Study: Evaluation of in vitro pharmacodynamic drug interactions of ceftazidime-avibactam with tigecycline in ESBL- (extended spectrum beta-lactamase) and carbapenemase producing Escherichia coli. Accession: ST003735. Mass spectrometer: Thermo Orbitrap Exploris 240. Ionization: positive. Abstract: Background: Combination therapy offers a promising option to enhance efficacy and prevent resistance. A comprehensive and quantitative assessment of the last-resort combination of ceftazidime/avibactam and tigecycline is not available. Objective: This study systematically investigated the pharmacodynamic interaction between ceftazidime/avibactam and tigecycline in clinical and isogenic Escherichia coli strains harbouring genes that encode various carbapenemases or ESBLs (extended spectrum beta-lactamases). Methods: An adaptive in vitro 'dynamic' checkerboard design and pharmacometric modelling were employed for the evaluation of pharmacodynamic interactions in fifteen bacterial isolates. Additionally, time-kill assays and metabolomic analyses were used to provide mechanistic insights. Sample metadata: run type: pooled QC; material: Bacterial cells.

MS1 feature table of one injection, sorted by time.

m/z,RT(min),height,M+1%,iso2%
556.3695,3.31,2.9e6,26,-
305.1490,3.31,1.6e6,-,-
227.1751,3.31,9.2e5,-,-
229.1639,3.31,8.8e5,-,-
229.1658,3.31,5.9e5,-,-
249.0900,3.33,1.2e6,18,-
487.3119,3.33,8.2e5,43,-
655.4377,3.33,5.4e5,43,-
586.2862,3.35,5.2e5,37,-
346.2331,3.39,1.6e6,23,-
186.0871,3.39,1.4e6,10,-
414.2789,3.39,7.2e5,-,-
213.1595,3.41,3.1e6,-,-
643.4376,3.41,2.6e6,49,-
417.2161,3.41,9.8e5,-,-
231.1583,3.41,8.5e5,-,-
726.3689,3.41,7.2e5,45,-
87.0996,3.41,6.5e5,-,-
578.3542,3.42,1.6e6,-,-
584.3212,3.42,6.2e5,-,-
231.1622,3.44,3.4e6,-,-
297.1263,3.45,5.6e6,16,6
403.1495,3.45,4.2e6,24,-
413.2753,3.45,2.7e6,-,-
445.3016,3.45,1.2e6,-,-
460.2631,3.45,9.0e5,-,-
298.2120,3.45,5.3e5,-,-
633.3118,3.47,1.3e6,33,-
229.1482,3.47,7.5e5,-,-
104.0921,3.47,5.9e5,-,-
359.1596,3.52,1.4e6,-,-
87.0995,3.52,9.5e5,-,-
73.0838,3.52,6.1e5,-,-
619.4740,3.53,6.7e5,-,-
647.4323,3.53,5.3e5,-,-
104.1102,3.53,5.2e5,-,-
171.1490,3.55,4.3e6,11,-
302.2070,3.55,2.2e6,17,-
437.3691,3.55,2.0e6,18,-
259.1649,3.55,9.3e5,-,-
542.3902,3.55,8.8e5,-,-
364.1861,3.55,7.3e5,-,-
579.3576,3.55,5.9e5,-,-
617.4219,3.55,5.9e5,-,-
459.2595,3.56,3.0e6,-,-
550.3338,3.58,2.9e6,31,-
105.1038,3.58,8.0e5,-,-
73.0839,3.58,7.5e5,-,-
231.1862,3.58,6.7e5,-,-
651.4063,3.59,2.7e6,36,-
354.1785,3.59,1.3e6,-,-
245.1281,3.59,1.2e6,-,-
482.2965,3.59,1.1e6,-,-
557.4009,3.59,1.1e6,-,-
653.4197,3.59,1.1e6,30,-
317.2196,3.59,8.7e5,-,-
281.0985,3.59,8.0e5,-,-
570.3024,3.59,6.8e5,-,-
138.0911,3.59,5.8e5,-,-
231.1759,3.61,4.9e6,-,-
564.3380,3.61,1.8e6,-,-
121.0646,3.61,1.7e6,-,-
248.1108,3.61,1.3e6,-,-
318.2290,3.61,1.1e6,-,-
229.0971,3.61,8.9e5,-,-
231.1775,3.62,5.3e6,-,-
72.0793,3.62,3.2e6,-,-
219.1489,3.62,1.4e6,-,-
358.1733,3.62,6.6e5,-,-
399.2597,3.64,4.0e6,28,-
566.3540,3.64,2.7e6,43,-
231.2189,3.64,1.4e6,-,-
497.2421,3.64,1.1e6,-,-
532.3695,3.64,1.1e6,-,-
629.4218,3.64,9.2e5,49,-
247.1436,3.65,2.2e6,-,-
236.1156,3.65,1.1e6,-,-
548.3914,3.65,5.3e5,-,-
185.1646,3.67,4.0e6,13,-
338.2044,3.67,2.1e6,-,-
229.1468,3.67,9.6e5,-,-
585.4071,3.67,7.2e5,43,-
374.1473,3.67,6.9e5,-,-
565.3416,3.67,6.2e5,-,-
270.1823,3.69,2.2e6,-,-
548.3643,3.69,6.8e5,-,-
461.3326,3.69,6.5e5,-,-
605.3761,3.69,5.6e5,-,-
760.4700,3.69,5.5e5,-,-
231.1637,3.70,5.3e6,-,-
271.1892,3.70,3.3e6,16,-
87.0996,3.70,1.0e6,-,-
232.1671,3.72,5.7e6,10,-
211.1439,3.72,2.0e6,-,-
231.1819,3.72,1.3e6,-,-
228.4167,3.72,8.9e5,-,-
231.1872,3.72,8.0e5,-,-
231.2165,3.73,1.4e6,-,-
279.1333,3.73,7.3e5,-,-
112.0867,3.75,2.9e6,-,-
270.1997,3.75,1.5e6,-,-
86.0946,3.75,1.1e6,-,-
342.2493,3.75,1.1e6,-,-
231.1873,3.75,8.3e5,-,-
231.1208,3.76,1.5e6,-,-
270.1843,3.76,1.3e6,-,-
639.4184,3.76,1.0e6,33,-
723.3906,3.76,1.0e6,48,23
200.1278,3.76,1.0e6,-,-
386.2474,3.76,8.2e5,-,-
560.3283,3.76,6.9e5,-,-
556.3331,3.78,5.5e5,-,-
461.2422,3.81,2.8e6,27,-
231.1507,3.81,5.7e5,-,-
385.2440,3.82,3.3e6,-,-
231.1238,3.82,1.0e6,-,-
562.3801,3.82,6.4e5,-,-
493.2284,3.84,1.7e6,-,-
196.0965,3.84,5.2e5,-,-
332.3307,3.86,3.7e6,-,-
627.4062,3.86,1.7e6,28,-
548.2835,3.86,8.8e5,-,-
241.1543,3.86,8.4e5,18,-
221.0918,3.87,3.9e6,15,-
221.1031,3.87,7.9e5,-,-
175.0863,3.87,5.9e5,-,-
160.1330,3.89,3.2e6,9,-
229.1462,3.90,1.6e6,-,-
542.3539,3.90,1.4e6,-,-
426.2017,3.93,1.5e6,-,-
271.1761,3.93,9.7e5,-,-
228.4187,3.93,5.3e5,-,-
327.2102,3.95,2.9e6,9,-
532.3096,3.95,1.2e6,34,-
195.1126,3.97,8.1e5,-,-
259.1285,3.97,5.2e5,-,-
131.1176,3.98,2.5e6,-,-
779.5121,3.98,8.9e5,44,-
639.4047,4.00,5.6e5,-,-
229.1461,4.03,3.0e6,-,-
442.2653,4.04,1.4e6,29,-
739.4777,4.06,1.1e6,-,-
454.2653,4.06,7.2e5,-,-
335.1709,4.06,6.2e5,-,-
576.3408,4.07,1.2e6,34,-
348.1947,4.09,1.1e6,-,-
295.1759,4.12,2.5e6,-,-
228.4165,4.12,8.2e5,-,-
392.1924,4.14,6.0e5,-,-
120.0806,4.15,3.2e6,-,-
339.1658,4.15,2.9e6,19,-
738.4744,4.15,2.5e6,-,-
751.5059,4.15,1.2e6,48,-
435.1756,4.17,6.9e5,-,-
512.3339,4.17,5.9e5,-,-
71.0683,4.17,5.6e5,-,-
229.2009,4.18,2.7e6,-,-
355.1494,4.18,1.9e6,22,-
229.1465,4.20,6.8e6,-,-
229.1727,4.21,1.6e6,-,-
583.2960,4.21,1.0e6,-,-
429.2703,4.21,6.0e5,-,-
635.4113,4.23,3.7e6,38,-
361.1946,4.23,1.9e6,-,-
231.1583,4.24,6.1e6,19,-
74.0711,4.24,4.5e6,-,-
229.1639,4.24,4.1e6,12,-
311.1596,4.24,1.0e6,-,-
530.3538,4.26,1.5e6,41,-
583.3912,4.26,1.3e6,-,-
669.3956,4.26,9.2e5,-,-
467.2969,4.26,9.1e5,-,-
267.1100,4.26,7.7e5,-,-
588.3893,4.26,5.2e5,-,-
539.3178,4.27,6.5e6,31,5
229.1082,4.27,3.4e6,12,-
251.1364,4.27,1.9e6,-,-
416.2149,4.27,1.2e6,-,-
432.1889,4.27,1.1e6,-,-
578.3206,4.27,8.8e5,-,-
228.4176,4.29,1.2e6,-,-
656.3643,4.29,9.8e5,-,-
554.3535,4.29,7.7e5,-,-
183.1489,4.30,2.3e6,-,-
213.1593,4.30,1.1e6,-,-
543.3601,4.30,7.9e5,-,-
84.0806,4.30,5.2e5,-,-
663.3224,4.30,5.2e5,-,-
457.3013,4.32,2.7e6,24,-
587.3863,4.32,1.3e6,-,-
527.3065,4.32,8.4e5,-,-
229.1059,4.34,3.1e6,-,-
229.1727,4.34,1.3e6,-,-
229.1304,4.34,9.8e5,-,-
229.2477,4.34,6.6e5,-,-
558.3125,4.34,6.2e5,-,-
698.4431,4.35,2.4e6,-,-
214.1184,4.35,1.6e6,-,-
334.1792,4.35,1.4e6,-,-
229.0630,4.35,8.5e5,-,-
